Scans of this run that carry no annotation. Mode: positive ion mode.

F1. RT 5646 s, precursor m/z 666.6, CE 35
649.4 [100] | 551.4 [22] | 621.6 [13] | 435.4 [13] | 493.5 [12] | 651.1 [11] | 365.2 [11] | 445.2 [11] | 477.4 [11] | 635.7 [10] | 423.4 [9] | 261.4 [8] | 381.3 [7] | 617.3 [7] | 313.1 [7] | 579.3 [6] | 351.1 [6] | 427.1 [6] | 589.3 [6] | 618.1 [6] | 431.6 [6] | 633.7 [6]

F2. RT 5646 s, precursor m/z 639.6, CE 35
621.6 [100] | 389.4 [72] | 406.9 [61] | 611.6 [35] | 387.2 [35] | 371.2 [22] | 621.0 [14] | 388.1 [9] | 603.5 [8] | 593.2 [8] | 579.5 [7] | 255.3 [7] | 577.8 [7] | 551.1 [7] | 435.5 [7] | 565.3 [6] | 563.0 [6] | 437.2 [6] | 430.2 [6] | 331.2 [6] | 351.3 [5] | 524.8 [5]

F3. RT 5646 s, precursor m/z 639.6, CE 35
621.8 [100] | 622.6 [98] | 389.1 [92] | 390.5 [47] | 407.8 [44] | 406.9 [42] | 369.5 [32] | 595.3 [29] | 611.5 [24] | 370.9 [24] | 387.3 [24] | 552.3 [24] | 533.3 [22] | 189.2 [18] | 333.7 [18] | 604.0 [15] | 580.6 [14] | 511.5 [13] | 201.1 [12] | 605.2 [11] | 345.1 [10] | 609.0 [10]

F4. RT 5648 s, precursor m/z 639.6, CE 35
621.4 [100] | 389.4 [53] | 406.8 [46] | 371.3 [16] | 611.6 [16] | 387.2 [14] | 369.4 [13] | 388.7 [12] | 551.1 [10] | 563.2 [9] | 565.3 [9] | 603.4 [9] | 579.3 [9] | 205.0 [7] | 622.1 [7] | 595.3 [6] | 441.2 [6] | 509.1 [6] | 459.3 [6] | 187.0 [5] | 456.4 [5] | 303.1 [5]

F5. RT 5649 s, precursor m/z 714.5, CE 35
573.5 [100] | 574.6 [62] | 697.3 [6] | 696.6 [6]

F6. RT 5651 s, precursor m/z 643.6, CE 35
625.4 [100] | 335.5 [67] | 596.8 [45] | 608.4 [39] | 497.4 [34] | 569.2 [32] | 383.2 [31] | 607.6 [30] | 555.3 [30] | 585.7 [30] | 597.7 [29] | 336.7 [27] | 626.5 [27] | 359.5 [25] | 441.4 [24] | 589.0 [22] | 308.7 [21] | 423.1 [20] | 583.5 [20] | 643.9 [19] | 395.6 [18] | 280.8 [17]

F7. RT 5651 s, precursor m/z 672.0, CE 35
653.4 [100] | 567.3 [17] | 611.1 [13] | 655.2 [11] | 654.5 [10] | 265.2 [10] | 580.4 [9] | 559.0 [9] | 523.5 [8] | 639.4 [8] | 414.4 [8] | 635.5 [8] | 349.5 [8] | 419.4 [8] | 541.3 [7] | 335.6 [7] | 505.1 [7] | 613.4 [7] | 612.4 [7] | 511.3 [6] | 309.2 [6] | 436.7 [6]

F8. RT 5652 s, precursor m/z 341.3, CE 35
323.2 [100] | 173.1 [9] | 305.3 [7] | 247.2 [6] | 142.9 [6] | 120.9 [5] | 159.0 [4] | 135.0 [4]

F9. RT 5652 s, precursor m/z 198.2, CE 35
83.0 [100] | 97.0 [94] | 121.0 [64] | 106.9 [60] | 80.8 [53] | 68.8 [50] | 111.0 [39] | 95.0 [39] | 128.1 [35] | 93.0 [34] | 99.9 [34] | 114.0 [32] | 180.1 [25] | 79.0 [24] | 71.9 [23] | 135.1 [18] | 125.0 [17] | 66.9 [17] | 85.9 [16] | 181.1 [16] | 82.3 [14] | 108.9 [14]

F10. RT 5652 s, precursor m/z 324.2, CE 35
268.1 [100]

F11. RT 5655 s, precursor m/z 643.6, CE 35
625.3 [100] | 335.4 [72] | 626.2 [27] | 602.0 [22] | 593.8 [19] | 336.4 [17] | 583.5 [17] | 411.6 [16] | 543.5 [14] | 357.3 [14] | 594.5 [13] | 350.9 [13] | 569.4 [12] | 585.6 [11] | 626.8 [11] | 392.7 [11] | 598.0 [11] | 597.2 [11] | 345.2 [9] | 371.2 [9] | 383.2 [9] | 495.4 [9]

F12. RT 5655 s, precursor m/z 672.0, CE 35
653.4 [100] | 654.5 [11] | 422.5 [7] | 441.7 [7] | 567.1 [7] | 582.9 [6] | 643.8 [6] | 635.4 [5] | 611.6 [5] | 620.4 [5] | 380.9 [5] | 636.4 [5] | 419.2 [5] | 601.4 [5] | 625.2 [5] | 257.3 [4] | 583.7 [4] | 595.4 [4] | 389.3 [4] | 491.3 [4] | 523.3 [4]

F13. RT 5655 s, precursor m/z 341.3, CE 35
323.3 [100] | 173.0 [11] | 305.3 [6] | 247.3 [6] | 159.0 [6] | 135.1 [5] | 120.9 [5] | 143.0 [5] | 299.2 [4]

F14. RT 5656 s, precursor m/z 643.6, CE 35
626.6 [100] | 327.4 [36] | 335.5 [34] | 557.4 [31] | 608.8 [30] | 598.1 [29] | 599.4 [29] | 372.3 [28] | 459.4 [26] | 595.3 [24] | 309.7 [22] | 211.1 [21] | 425.4 [20] | 577.3 [19] | 590.7 [17] | 369.2 [17] | 585.2 [17] | 497.3 [16] | 326.2 [16] | 251.2 [15] | 573.3 [15] | 587.7 [14]

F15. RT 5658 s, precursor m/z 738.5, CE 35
597.5 [100]

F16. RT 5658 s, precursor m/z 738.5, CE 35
597.5 [100] | 598.6 [37]

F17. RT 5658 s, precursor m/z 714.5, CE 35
573.5 [100]

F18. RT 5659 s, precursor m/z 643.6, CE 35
335.4 [100] | 625.6 [52] | 336.4 [48] | 585.6 [42] | 554.9 [37] | 562.5 [32] | 599.1 [30] | 607.3 [25] | 521.7 [23] | 624.9 [22] | 353.1 [21] | 443.7 [20] | 410.8 [19] | 409.4 [19] | 495.4 [18] | 375.1 [18] | 626.6 [18] | 513.3 [17] | 453.4 [17] | 545.1 [16] | 505.4 [15] | 611.9 [15]

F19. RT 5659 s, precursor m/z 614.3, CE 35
596.2 [100] | 597.2 [60] | 572.4 [59] | 524.5 [46] | 551.6 [41] | 334.6 [33] | 333.9 [33] | 498.3 [33] | 573.2 [32] | 307.4 [31] | 595.1 [29] | 352.4 [27] | 547.2 [26] | 318.4 [22] | 442.6 [19] | 560.2 [18] | 584.1 [18] | 519.4 [18] | 415.4 [16] | 440.3 [16] | 223.3 [16] | 554.6 [16]

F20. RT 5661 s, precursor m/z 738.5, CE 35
597.5 [100]

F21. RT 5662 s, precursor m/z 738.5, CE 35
597.5 [100] | 598.5 [49]

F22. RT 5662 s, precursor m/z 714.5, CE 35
573.5 [100] | 695.5 [6]

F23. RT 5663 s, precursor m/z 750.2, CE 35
731.7 [100] | 704.2 [34] | 732.6 [33] | 345.4 [24] | 393.2 [24] | 250.3 [24] | 705.2 [23] | 531.7 [22] | 629.9 [22] | 730.4 [22] | 718.7 [21] | 385.2 [20] | 447.6 [20] | 734.5 [19] | 690.1 [19] | 716.8 [19] | 475.3 [18] | 688.3 [17] | 361.3 [16] | 555.5 [16] | 585.3 [16] | 665.0 [16]

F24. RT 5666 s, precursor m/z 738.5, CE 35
597.5 [100]

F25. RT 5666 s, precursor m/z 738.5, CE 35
597.5 [100] | 598.5 [36]

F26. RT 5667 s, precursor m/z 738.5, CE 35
599.6 [100] | 598.4 [95]

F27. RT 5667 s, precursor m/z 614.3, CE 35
597.1 [100] | 572.4 [83] | 555.1 [67] | 573.1 [66] | 550.1 [46] | 595.9 [46] | 307.5 [43] | 595.2 [34] | 578.7 [33] | 293.0 [32] | 334.2 [31] | 571.8 [30] | 352.1 [29] | 432.5 [29] | 509.5 [28] | 553.6 [28] | 567.7 [27] | 570.5 [26] | 566.4 [25] | 517.3 [24] | 564.5 [24] | 534.4 [23]

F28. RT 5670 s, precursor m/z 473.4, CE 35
455.3 [100] | 454.5 [28] | 209.0 [27] | 395.3 [25] | 255.1 [23] | 341.2 [23] | 430.8 [23] | 399.5 [21] | 270.9 [19] | 205.0 [19] | 178.8 [18] | 431.7 [18] | 385.3 [17] | 367.7 [17] | 409.2 [16] | 281.5 [16] | 313.1 [16] | 178.1 [16] | 441.2 [15] | 401.4 [15] | 415.4 [14] | 225.0 [14]

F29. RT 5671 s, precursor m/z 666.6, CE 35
648.5 [100] | 649.6 [42] | 634.5 [37] | 492.4 [36] | 622.0 [34] | 536.4 [32] | 620.6 [31] | 566.5 [30] | 259.6 [28] | 500.6 [24] | 365.5 [24] | 576.6 [24] | 295.3 [22] | 477.4 [22] | 444.3 [21] | 504.2 [19] | 207.9 [19] | 486.2 [19] | 644.2 [19] | 506.6 [19] | 209.0 [18] | 439.4 [17]

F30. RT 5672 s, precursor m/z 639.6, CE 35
389.2 [100] | 621.4 [74] | 406.8 [46] | 371.2 [19] | 369.4 [19] | 387.3 [19] | 611.6 [15] | 579.5 [10] | 593.4 [10] | 565.3 [8] | 219.3 [8] | 467.2 [7] | 395.5 [7] | 439.4 [6] | 351.2 [6] | 249.5 [6] | 385.2 [6] | 413.5 [6] | 375.1 [6] | 514.3 [5] | 551.2 [5] | 639.2 [5]

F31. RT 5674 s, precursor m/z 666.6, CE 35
648.3 [100] | 648.9 [54] | 606.3 [46] | 385.5 [44] | 624.9 [44] | 592.4 [38] | 617.3 [38] | 510.6 [33] | 610.5 [29] | 498.6 [26] | 501.5 [23] | 631.4 [23] | 377.5 [23] | 644.0 [22] | 649.6 [21] | 397.1 [21] | 630.8 [21] | 525.2 [20] | 217.0 [20] | 639.7 [19] | 531.1 [19] | 444.3 [18]

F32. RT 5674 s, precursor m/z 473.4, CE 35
456.4 [100] | 238.0 [63] | 457.4 [58] | 417.4 [54] | 438.4 [39] | 430.7 [37] | 415.6 [37] | 204.9 [33] | 397.2 [31] | 337.3 [31] | 428.1 [31] | 461.0 [31] | 401.2 [31] | 341.3 [31] | 436.7 [30] | 331.4 [30] | 136.1 [28] | 432.6 [25] | 293.0 [23] | 273.2 [23] | 306.4 [23] | 294.4 [22]

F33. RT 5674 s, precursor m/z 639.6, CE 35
621.5 [100] | 389.3 [85] | 407.1 [32] | 387.2 [26] | 406.5 [26] | 611.5 [20] | 371.1 [17] | 622.3 [16] | 549.1 [10] | 249.1 [10] | 271.0 [9] | 405.0 [8] | 341.3 [8] | 219.2 [7] | 368.7 [7] | 553.4 [7] | 447.6 [6] | 607.5 [6] | 465.6 [6] | 385.3 [6] | 345.2 [6] | 307.1 [6]

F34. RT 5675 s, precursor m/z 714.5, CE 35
573.6 [100]

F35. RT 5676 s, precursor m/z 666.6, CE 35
648.7 [100] | 648.1 [64] | 649.5 [61] | 592.3 [45] | 631.3 [30] | 576.4 [25] | 407.2 [24] | 465.3 [24] | 273.0 [21] | 591.0 [21] | 628.4 [21] | 368.0 [20] | 617.5 [20] | 492.6 [20] | 502.0 [19] | 227.1 [18] | 619.9 [18] | 456.4 [17] | 429.5 [17] | 421.5 [16] | 508.4 [16] | 361.4 [16]

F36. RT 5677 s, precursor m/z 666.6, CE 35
649.6 [100] | 593.2 [60] | 481.5 [42] | 648.9 [38] | 633.2 [37] | 477.2 [37] | 631.3 [35] | 363.6 [30] | 607.0 [30] | 387.2 [29] | 551.4 [26] | 451.4 [23] | 461.2 [22] | 626.5 [21] | 469.6 [20] | 453.1 [19] | 268.9 [18] | 625.6 [16] | 297.5 [16] | 519.2 [16] | 261.3 [15] | 311.4 [15]

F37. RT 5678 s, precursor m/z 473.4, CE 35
456.6 [100] | 388.7 [49] | 457.5 [41] | 238.1 [36] | 428.5 [34] | 299.4 [33] | 344.1 [31] | 389.3 [31] | 417.4 [31] | 219.2 [25] | 342.2 [25] | 386.5 [23] | 416.5 [21] | 397.8 [20] | 150.9 [19] | 444.5 [19] | 438.4 [19] | 426.0 [18] | 150.2 [18] | 157.0 [16] | 418.3 [15] | 341.4 [15]

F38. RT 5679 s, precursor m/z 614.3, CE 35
550.2 [100] | 596.6 [65] | 534.3 [40] | 572.1 [29] | 529.4 [26] | 573.2 [26] | 569.3 [24] | 595.3 [21] | 555.2 [17] | 597.3 [17] | 579.3 [17] | 426.2 [15] | 566.3 [14] | 565.2 [14] | 554.4 [13] | 349.5 [13] | 578.4 [12] | 526.5 [11] | 334.2 [11] | 352.1 [10] | 520.2 [10] | 544.4 [10]

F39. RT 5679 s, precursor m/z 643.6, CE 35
625.6 [100] | 335.3 [89] | 624.8 [25] | 537.5 [23] | 569.6 [20] | 555.4 [20] | 513.3 [17] | 583.5 [16] | 597.4 [15] | 599.1 [14] | 580.2 [14] | 611.5 [13] | 357.1 [13] | 253.3 [12] | 451.6 [12] | 612.5 [12] | 385.7 [11] | 407.9 [11] | 599.7 [11] | 441.3 [11] | 339.2 [10] | 626.9 [10]

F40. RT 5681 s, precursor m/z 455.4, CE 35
437.3 [100] | 409.5 [67] | 205.0 [30] | 203.2 [17] | 395.3 [14] | 397.1 [11] | 134.9 [10] | 414.0 [10] | 424.2 [10] | 381.3 [9] | 439.6 [9] | 407.2 [8] | 367.2 [7] | 408.8 [7] | 452.3 [7] | 191.1 [7] | 199.3 [7] | 353.3 [7] | 323.4 [7] | 249.2 [6] | 267.1 [6] | 309.2 [6]

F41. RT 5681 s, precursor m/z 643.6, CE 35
335.3 [100] | 625.5 [41] | 336.5 [25] | 624.8 [25] | 409.2 [17] | 195.0 [15] | 365.0 [14] | 505.4 [14] | 643.7 [13] | 582.7 [12] | 208.1 [12] | 602.1 [11] | 497.3 [11] | 615.7 [11] | 355.2 [10] | 608.4 [10] | 627.5 [10] | 327.1 [9] | 338.0 [9] | 393.2 [9] | 567.6 [9] | 351.2 [9]

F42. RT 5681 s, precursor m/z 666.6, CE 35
649.5 [100] | 295.0 [18] | 311.3 [16] | 403.4 [14] | 411.2 [14] | 579.3 [14] | 620.7 [13] | 419.1 [12] | 407.3 [12] | 378.5 [11] | 593.4 [11] | 425.4 [11] | 622.5 [11] | 623.6 [10] | 351.2 [10] | 505.3 [10] | 353.1 [9] | 463.4 [9] | 335.1 [9] | 477.5 [9] | 650.4 [8] | 421.3 [7]

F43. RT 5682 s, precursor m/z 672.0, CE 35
653.4 [100] | 654.4 [16] | 435.4 [13] | 567.6 [10] | 628.1 [10] | 625.4 [8] | 425.2 [8] | 549.1 [7] | 265.1 [6] | 428.5 [6] | 575.8 [6] | 655.5 [6] | 636.0 [6] | 337.5 [5] | 551.2 [5] | 268.9 [5] | 398.1 [5] | 523.4 [5] | 417.1 [4] | 530.5 [4] | 391.1 [4] | 554.1 [4]

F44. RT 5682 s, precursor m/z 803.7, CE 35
785.8 [100] | 743.3 [37] | 803.7 [30] | 459.4 [26] | 784.9 [21] | 329.2 [20] | 587.3 [18] | 501.5 [18] | 525.3 [17] | 643.8 [17] | 770.6 [16] | 673.5 [15] | 597.5 [15] | 595.5 [15] | 547.1 [14] | 298.9 [13] | 420.5 [13] | 437.2 [13] | 423.3 [13] | 457.0 [13] | 629.0 [12] | 757.0 [12]

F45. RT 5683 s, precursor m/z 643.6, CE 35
625.5 [100] | 335.4 [67] | 607.8 [37] | 567.4 [24] | 336.5 [22] | 626.4 [21] | 569.3 [19] | 293.3 [18] | 565.1 [17] | 555.5 [17] | 435.3 [15] | 410.2 [15] | 585.2 [14] | 391.5 [14] | 597.5 [13] | 433.7 [13] | 557.8 [13] | 513.1 [13] | 371.8 [13] | 467.2 [12] | 325.2 [11] | 422.4 [11]

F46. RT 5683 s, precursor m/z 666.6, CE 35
649.4 [100] | 354.6 [16] | 279.1 [15] | 631.7 [14] | 635.5 [12] | 519.6 [12] | 650.3 [12] | 530.6 [12] | 493.2 [12] | 633.7 [12] | 609.5 [11] | 593.4 [11] | 409.3 [10] | 614.7 [10] | 401.2 [10] | 395.3 [9] | 525.8 [9] | 461.2 [9] | 621.4 [8] | 579.4 [8] | 608.1 [8] | 387.3 [8]

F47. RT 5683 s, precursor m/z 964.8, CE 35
764.5 [100] | 828.4 [93] | 798.6 [75] | 890.8 [60] | 946.8 [55] | 738.7 [54] | 492.5 [52] | 334.1 [51] | 921.7 [48] | 284.3 [42] | 698.7 [38] | 957.9 [36] | 774.9 [34] | 904.6 [33] | 848.6 [33] | 731.6 [28] | 964.8 [26] | 339.4 [26] | 651.6 [24] | 929.4 [23] | 501.3 [19] | 752.9 [19]

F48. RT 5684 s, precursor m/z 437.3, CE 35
391.4 [100] | 419.3 [36] | 189.1 [33] | 201.1 [30] | 203.2 [28] | 395.4 [28] | 349.3 [15] | 215.1 [13] | 295.3 [10] | 177.1 [9] | 247.1 [8] | 394.6 [8] | 418.6 [8] | 159.0 [8] | 161.1 [7] | 147.1 [7] | 243.2 [7] | 217.2 [7] | 187.2 [7] | 145.1 [7] | 205.1 [6] | 379.3 [6]

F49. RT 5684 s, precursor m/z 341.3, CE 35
323.2 [100] | 247.3 [9] | 173.1 [8] | 305.2 [8] | 121.0 [6] | 135.0 [6] | 159.1 [6]

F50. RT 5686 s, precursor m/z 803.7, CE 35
785.0 [100] | 767.7 [68] | 715.6 [56] | 759.6 [49] | 753.5 [45] | 697.4 [42] | 747.5 [38] | 551.6 [35] | 728.8 [33] | 613.6 [27] | 669.3 [26] | 593.5 [25] | 549.2 [23] | 329.5 [23] | 607.9 [23] | 773.9 [22] | 655.4 [21] | 737.3 [21] | 699.4 [21] | 267.0 [21] | 479.6 [20] | 403.4 [19]

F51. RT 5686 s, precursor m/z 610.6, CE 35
355.1 [100] | 592.4 [91] | 569.3 [86] | 593.2 [31] | 594.4 [27] | 267.1 [26] | 564.5 [21] | 579.5 [17] | 574.3 [17] | 561.5 [15] | 359.9 [15] | 221.2 [14] | 550.5 [11] | 446.4 [11] | 476.5 [11] | 253.2 [10] | 551.4 [10] | 434.6 [10] | 436.5 [9] | 251.1 [9] | 351.2 [8] | 610.8 [8]

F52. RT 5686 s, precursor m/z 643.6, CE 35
626.5 [100] | 627.3 [75] | 609.2 [34] | 591.2 [29] | 555.7 [24] | 559.5 [23] | 584.5 [20] | 335.4 [19] | 577.2 [16] | 586.7 [14] | 493.3 [14] | 177.0 [13] | 629.3 [13] | 610.4 [13] | 355.3 [12] | 503.5 [11] | 569.3 [11] | 601.4 [11] | 557.5 [11] | 625.6 [10] | 388.1 [10] | 265.2 [10]

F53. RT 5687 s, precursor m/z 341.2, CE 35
323.3 [100] | 173.0 [10] | 247.3 [6] | 135.1 [5] | 121.0 [5] | 159.0 [5] | 169.0 [4] | 143.0 [4] | 305.3 [4]

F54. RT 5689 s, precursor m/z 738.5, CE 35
597.5 [100]

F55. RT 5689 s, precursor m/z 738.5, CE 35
597.5 [100] | 598.5 [42]

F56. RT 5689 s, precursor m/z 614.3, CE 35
596.5 [100] | 550.1 [87] | 572.3 [75] | 529.4 [71] | 352.3 [47] | 573.2 [39] | 583.7 [38] | 555.4 [35] | 597.4 [32] | 568.3 [31] | 550.9 [26] | 582.4 [25] | 565.6 [24] | 569.4 [24] | 532.4 [22] | 422.8 [22] | 358.2 [19] | 442.2 [18] | 528.6 [17] | 586.1 [17] | 334.5 [17] | 519.4 [14]

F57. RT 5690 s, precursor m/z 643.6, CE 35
609.0 [100] | 626.3 [98] | 627.5 [77] | 336.6 [52] | 608.1 [48] | 591.2 [30] | 431.9 [29] | 259.1 [28] | 625.3 [28] | 289.1 [25] | 570.2 [24] | 603.2 [22] | 325.2 [21] | 391.2 [20] | 531.3 [17] | 363.3 [17] | 421.0 [17] | 578.0 [17] | 481.5 [16] | 595.6 [16] | 575.2 [16] | 337.2 [15]

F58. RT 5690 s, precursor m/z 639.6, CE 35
622.4 [100] | 621.5 [62] | 389.3 [56] | 406.8 [53] | 407.8 [40] | 390.3 [40] | 612.7 [38] | 371.5 [27] | 388.2 [25] | 623.4 [19] | 387.3 [18] | 333.4 [17] | 527.6 [16] | 611.7 [14] | 369.2 [13] | 370.9 [12] | 600.5 [12] | 420.4 [12] | 394.6 [12] | 372.3 [11] | 283.4 [11] | 605.3 [10]

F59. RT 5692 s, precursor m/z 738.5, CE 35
597.5 [100]

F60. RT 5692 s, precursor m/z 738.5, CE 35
597.5 [100] | 598.5 [36]

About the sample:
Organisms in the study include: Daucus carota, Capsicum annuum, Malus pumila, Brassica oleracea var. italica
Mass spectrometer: LTQ-FT (Thermo Fisher Scientific)
Run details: isolate: KDRI2022_SE62_KP001; tissue: fruit; organism: Malus pumila
Title: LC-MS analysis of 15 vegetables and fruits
